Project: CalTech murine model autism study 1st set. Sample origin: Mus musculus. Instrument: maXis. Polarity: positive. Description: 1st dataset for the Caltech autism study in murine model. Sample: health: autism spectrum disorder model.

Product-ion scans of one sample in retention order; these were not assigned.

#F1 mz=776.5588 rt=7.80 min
125.0000(12), 184.0732(100), 277.1798(7), 385.2727(29), 386.2800(9), 392.2948(13), 393.2986(7), 635.5387(13), 774.5632(6), 776.5504(50)

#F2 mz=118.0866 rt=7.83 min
104.0343(7), 118.0858(100)

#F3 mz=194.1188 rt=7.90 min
86.0631(11), 121.0266(9), 132.9284(7), 135.0441(79), 137.1528(5), 154.0992(7), 176.0811(9), 176.9659(12), 190.9823(11), 194.1163(100)

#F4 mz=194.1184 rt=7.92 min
135.0455(25), 153.0899(4), 174.8975(5), 194.1163(100)

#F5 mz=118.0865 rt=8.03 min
104.9407(6), 118.0866(100)

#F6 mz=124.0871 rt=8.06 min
100.0310(3), 124.0866(100)

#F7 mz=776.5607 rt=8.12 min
146.9813(10), 184.0734(100), 294.3168(10), 385.2717(45), 386.2742(19), 389.3135(12), 392.2898(13), 597.4843(12), 635.5351(12), 776.5511(60)

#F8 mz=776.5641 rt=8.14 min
146.9832(10), 184.0733(100), 186.0853(6), 307.3040(8), 385.2733(30), 386.2763(12), 392.2915(6), 421.2936(11), 694.0000(6), 776.5561(25)

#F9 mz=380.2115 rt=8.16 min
132.9971(45), 198.0225(38), 213.0578(41), 335.1641(44), 337.1945(39), 339.1860(100), 356.1965(45), 357.1935(78), 358.1945(35), 359.1860(50)

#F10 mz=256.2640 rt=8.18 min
154.9252(5), 178.0729(6), 186.1272(5), 190.9248(7), 197.1066(7), 211.1001(5), 238.0945(5), 240.0854(8), 251.9164(6), 256.2610(100)

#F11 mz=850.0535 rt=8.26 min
184.0786(27), 245.9339(12), 385.2682(15), 408.2670(11), 563.7115(12), 563.9689(20), 675.9807(12), 808.0042(100), 847.5718(10), 850.0477(33)

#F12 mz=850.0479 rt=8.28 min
184.0712(22), 543.9575(18), 563.9573(18), 666.6398(19), 694.0045(20), 753.7222(19), 808.0034(100), 809.0082(33), 847.5135(20), 850.0582(34)
